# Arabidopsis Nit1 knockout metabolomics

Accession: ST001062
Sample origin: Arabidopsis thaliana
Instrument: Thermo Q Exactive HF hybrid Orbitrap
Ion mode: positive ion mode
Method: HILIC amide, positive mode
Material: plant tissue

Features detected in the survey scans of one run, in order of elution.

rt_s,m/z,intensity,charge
480,357.214,1.5e6,1
480,305.087,1.5e6,-
480,232.120,1.2e6,-
480,266.160,6.5e6,1
480,74.097,3.2e6,-
480,258.097,1.7e6,-
481,407.078,2.0e6,1
481,391.104,1.9e6,1
481,386.166,1.6e6,-
481,350.145,1.5e6,-
481,293.135,8.5e6,1
481,256.082,7.5e6,1
481,262.129,3.1e6,1
481,319.100,3.0e6,1
481,203.103,2.5e6,-
481,314.145,1.7e6,1
481,541.182,1.5e6,1
481,419.193,1.4e6,1
481,187.108,1.2e6,-
481,270.181,1.2e6,-
481,335.074,1.1e6,-
481,294.119,1.0e6,-
482,100.076,7.1e6,-
482,452.176,1.1e6,-
482,275.124,6.3e6,1
483,187.156,6.6e6,1
483,118.086,3.2e6,-
483,176.103,2.1e6,1
483,102.091,1.7e6,-
483,319.114,1.3e6,-
483,357.070,1.2e6,1
483,341.135,1.1e6,-
483,341.096,1.1e6,-
483,130.086,1.0e6,-
483,370.155,9.4e5,-
483,205.119,7.8e6,1
483,374.166,5.9e6,1
483,162.095,3.8e6,1
483,381.062,2.4e6,1
483,184.181,2.3e6,1
483,365.088,2.0e6,1
483,388.058,1.7e6,-
483,372.084,1.5e6,-
483,360.133,1.4e6,-
483,350.102,1.1e6,1
483,122.081,1.1e6,-
483,432.208,9.3e5,-
483,349.115,7.0e6,1
483,123.065,2.8e6,-
483,285.118,2.7e6,1
483,215.114,2.4e6,1
483,114.055,1.7e6,-
483,279.119,1.3e6,-
483,87.044,1.0e6,-
483,105.055,9.7e5,-
483,270.119,9.5e5,-
483,294.155,9.3e5,-
484,146.081,6.5e6,1
484,356.077,3.6e6,1
484,147.076,2.5e6,-
484,212.023,2.2e6,-
484,330.176,1.9e6,1
484,305.146,1.8e6,-
484,263.124,1.2e6,-
484,88.076,7.4e6,-
484,100.076,6.8e6,1
484,233.092,6.2e6,1
484,74.097,3.4e6,-
484,192.087,1.2e6,-
484,330.140,1.1e6,-
485,130.050,7.5e6,1
485,192.069,2.6e6,-
485,258.119,2.5e6,1
485,248.113,2.4e6,1
485,263.074,2.0e6,1
485,174.076,1.2e6,-
485,280.085,4.9e6,1
485,395.193,3.2e6,1
485,325.143,1.3e6,-
485,223.082,1.0e6,-
486,228.171,4.1e6,1
486,113.000,2.5e6,-
486,408.144,1.9e6,-
486,254.087,1.6e6,-
486,240.207,1.5e6,-
486,303.138,1.5e6,-
486,282.119,1.0e6,-
486,130.069,6.9e6,1
486,83.060,3.6e6,-
486,134.097,2.5e6,-
486,209.085,1.6e6,1
486,236.059,1.4e6,1
486,375.177,1.1e6,-
486,499.196,9.5e5,-
487,189.124,7.1e6,1
487,404.177,6.0e6,1
487,429.133,3.6e6,1
487,230.198,2.9e6,1
487,249.108,2.8e6,-
487,303.167,2.5e6,-
487,235.093,1.3e6,-
487,265.122,1.1e6,-
487,259.043,1.1e6,-
487,435.188,9.5e5,-
487,112.087,3.4e6,1
487,414.161,2.1e6,1
487,516.193,2.1e6,-
487,200.176,2.1e6,-
487,426.118,1.4e6,1
488,112.076,4.6e6,1
488,70.065,4.5e6,-
488,217.119,3.1e6,1
488,84.045,2.9e6,-
488,416.177,2.6e6,1
488,356.119,2.1e6,1
488,349.209,1.9e6,-
488,213.064,1.6e6,-
488,360.151,1.2e6,-
488,435.090,2.8e6,1
488,419.117,2.0e6,1
488,319.100,1.5e6,-
488,197.090,1.4e6,-
488,252.127,1.4e6,-
488,278.106,9.5e5,-
489,164.071,4.4e6,1
489,177.087,4.2e6,-
489,162.095,3.2e6,-
489,222.080,2.8e6,-
489,419.145,2.1e6,1
489,357.214,2.0e6,1
489,335.074,1.9e6,-
489,329.135,1.6e6,-
489,494.187,1.2e6,-
489,248.032,1.2e6,-
489,306.149,1.1e6,-
489,506.188,1.0e6,-
489,306.049,1.7e6,-
490,187.108,4.9e6,-
490,197.173,2.2e6,-
490,275.017,1.4e6,-
490,259.093,1.2e6,-
490,206.121,1.4e6,-
490,260.113,1.2e6,-
491,219.098,7.2e6,1
491,286.092,4.7e6,1
491,184.072,3.1e6,1
491,222.098,2.4e6,1
491,245.006,1.5e6,-
491,241.082,1.4e6,-
491,229.032,1.3e6,-
491,204.087,1.3e6,-
491,220.064,1.1e6,-
491,268.082,1.1e6,1
491,229.130,1.0e6,-
491,175.119,9.9e5,-
491,319.096,2.0e6,1
491,277.103,1.7e6,-
491,349.172,1.3e6,-
491,131.129,9.4e5,-
492,252.108,1.8e6,1
492,240.207,1.2e6,-
492,247.129,3.7e6,1
492,261.108,2.9e6,-
492,432.246,1.0e6,-
493,135.085,8.1e6,1
493,502.263,2.6e6,1
493,71.049,1.3e6,-
493,100.076,7.7e6,-
494,346.055,1.8e6,-
494,287.135,1.0e6,-
495,170.165,5.5e6,1
495,115.087,2.1e6,-
496,64.019,5.6e6,-
496,331.150,4.0e6,1
496,64.020,3.7e6,-
496,245.161,2.1e6,1
496,73.029,1.7e6,-
496,488.211,1.5e6,1
496,207.080,1.1e6,-
497,388.135,2.6e6,1
497,258.110,1.6e6,-
497,164.092,1.3e6,-
497,289.122,1.1e6,-
497,416.140,1.0e6,-
497,176.105,2.9e6,-
497,125.071,1.7e6,-
497,139.087,1.5e6,-
497,370.165,1.1e6,-
497,465.234,9.9e5,-
497,251.106,5.4e6,-
497,176.092,2.3e6,-
497,85.028,2.2e6,-
497,143.082,1.1e6,-
498,254.114,2.4e6,-
498,233.121,1.9e6,2
498,517.224,1.2e6,-
499,252.090,9.9e5,-
499,400.145,4.4e6,-
499,462.182,3.7e6,1
499,239.059,2.2e6,-
499,238.092,2.2e6,1
499,308.098,1.6e6,-
499,527.158,1.3e6,1
499,580.209,1.1e6,1
499,363.069,1.1e6,-
499,198.097,7.8e6,1
499,263.088,5.8e6,1
499,259.082,5.3e6,1
499,307.103,4.4e6,1
499,342.140,4.0e6,1
499,256.102,3.7e6,-
499,90.036,3.2e6,-
499,300.129,3.1e6,1
499,99.044,3.0e6,1
499,340.124,2.5e6,-
499,109.029,2.3e6,-
499,358.135,2.3e6,-
499,90.037,1.9e6,-
499,252.108,1.6e6,1
499,115.039,1.6e6,-
499,168.066,1.5e6,-
499,271.082,1.4e6,-
499,382.083,1.2e6,-
499,550.177,1.2e6,-
499,274.092,1.1e6,-
499,204.087,1.1e6,-
499,522.203,1.0e6,-
499,205.082,9.6e5,-
499,534.204,9.4e5,-
499,277.092,9.3e5,-
500,69.034,5.1e6,-
500,234.097,3.1e6,1
500,252.144,2.3e6,-
500,246.145,1.8e6,-
500,265.122,1.6e6,-
501,504.193,4.9e6,1
501,143.154,3.6e6,-
501,261.108,2.3e6,1
501,174.088,1.9e6,-
501,299.136,1.7e6,-
501,180.066,1.3e6,-
501,144.066,6.9e6,1
501,222.080,6.3e6,1
501,130.086,1.7e6,-
501,209.045,1.2e6,-
501,175.119,1.2e6,-
502,148.079,3.3e6,-
502,616.151,1.9e6,1
502,552.156,1.1e6,-
502,429.043,7.4e6,1
502,195.069,5.1e6,1
502,230.079,4.8e6,1
502,294.119,3.7e6,1
502,413.069,2.8e6,1
502,263.124,2.8e6,1
502,275.135,2.0e6,-
502,466.119,2.0e6,-
502,354.079,2.0e6,-
502,388.182,1.9e6,-
502,210.080,1.9e6,-
502,220.082,1.6e6,-
502,244.166,1.3e6,-
502,228.054,1.2e6,-
502,366.133,1.1e6,-
502,379.104,1.1e6,-
502,279.101,1.0e6,-
502,230.114,9.7e5,-
503,245.113,6.1e6,1
503,178.108,1.7e6,-
503,245.124,1.5e6,-
503,231.182,1.2e6,-
503,175.072,9.9e5,-
503,85.029,8.7e6,-
503,97.029,5.4e6,-
503,153.076,4.8e6,1
503,400.145,3.1e6,1
503,315.129,2.3e6,1
504,244.129,7.8e6,1
504,100.076,7.4e6,-
504,88.076,6.4e6,-
504,85.028,4.6e6,-
504,390.086,2.9e6,1
504,117.055,1.8e6,-
504,284.116,1.8e6,-
504,184.108,1.6e6,-
504,730.167,1.5e6,1
504,370.098,1.3e6,-
504,390.161,1.2e6,-
504,360.185,9.8e5,-
504,128.071,3.7e6,1
505,192.100,2.2e6,-
505,173.092,4.7e6,1
505,252.144,2.1e6,-
505,74.097,2.7e6,-
505,85.028,2.3e6,-
505,337.111,2.2e6,1
505,353.085,1.0e6,-
506,192.087,3.9e6,-
506,102.128,9.5e5,-
506,146.142,7.0e6,1
506,187.108,4.5e6,-
506,114.103,2.9e6,-
506,72.081,2.8e6,-
506,286.151,1.7e6,-
506,74.071,1.3e6,-
507,198.124,5.3e6,-
507,180.069,4.3e6,-
507,256.103,1.0e6,-
508,402.248,6.1e6,-
508,280.093,4.4e6,-
508,296.066,4.3e6,-
508,185.032,1.5e6,-
508,256.978,1.3e6,-
508,125.000,6.1e6,-
508,259.258,3.7e6,-
508,253.118,3.7e6,-
508,256.970,3.6e6,-
508,263.252,3.4e6,-
508,169.058,3.1e6,-
508,98.984,2.9e6,-
508,64.777,2.4e6,-
508,146.586,2.3e6,-
508,147.570,2.0e6,-
508,64.778,1.8e6,-
509,102.055,5.7e6,-
509,184.073,5.5e6,-
509,98.984,2.7e6,-
509,135.081,6.4e6,-
509,393.127,5.5e6,1
509,293.146,3.4e6,-
510,263.250,2.4e6,-
510,144.922,2.2e6,-
510,129.066,2.3e6,-
510,149.280,2.0e6,-
510,226.192,1.6e6,-
510,258.067,1.1e6,-
511,339.092,1.1e6,-
512,356.119,3.7e6,-
512,485.162,2.0e6,-
512,107.053,5.0e6,-
512,258.033,1.2e6,-
513,344.091,7.3e6,1
513,117.030,3.6e6,-
513,323.131,3.5e6,-
513,278.117,2.8e6,-
513,258.217,2.3e6,-
513,230.186,2.2e6,-
513,256.130,1.8e6,-
513,178.059,1.7e6,-
513,353.117,1.4e6,-
513,147.569,1.3e6,-
513,444.135,1.2e6,-
513,259.255,1.2e6,-
513,130.053,8.4e6,-
513,212.176,7.8e6,1
513,266.124,4.7e6,-
513,171.076,4.5e6,-
513,199.044,3.7e6,-
513,83.060,2.7e6,-
513,261.108,1.8e6,-
513,90.055,1.7e6,-
513,280.139,1.6e6,-
513,146.588,1.2e6,-
513,189.087,1.2e6,-
513,243.098,1.2e6,-
513,294.166,1.0e6,-
514,215.018,2.7e6,-
514,198.089,7.8e6,1
514,244.130,4.2e6,-
514,457.112,2.5e6,-
514,346.125,2.5e6,-
514,375.099,1.8e6,-
514,107.047,1.6e6,-
514,344.109,1.2e6,-
514,207.098,1.0e6,-
515,265.103,3.6e6,-
515,328.126,2.2e6,-
515,221.113,1.4e6,-
515,251.106,1.3e6,-
515,152.092,1.1e6,-
515,231.145,3.6e6,-
515,286.213,1.5e6,-
515,142.098,1.5e6,-
516,230.114,2.2e6,-
516,242.187,1.8e6,-
516,274.094,1.4e6,-
516,439.132,1.2e6,-
516,247.093,9.6e5,-
516,309.116,3.1e6,-
516,216.097,1.9e6,-
516,138.596,1.3e6,-
517,265.115,8.0e6,-
517,70.029,4.2e6,-
517,98.024,3.0e6,-
517,131.205,1.5e6,-
518,134.058,8.8e6,1
518,74.024,6.7e6,-
518,134.956,1.4e6,-
518,155.043,5.4e6,-
518,171.017,3.4e6,-
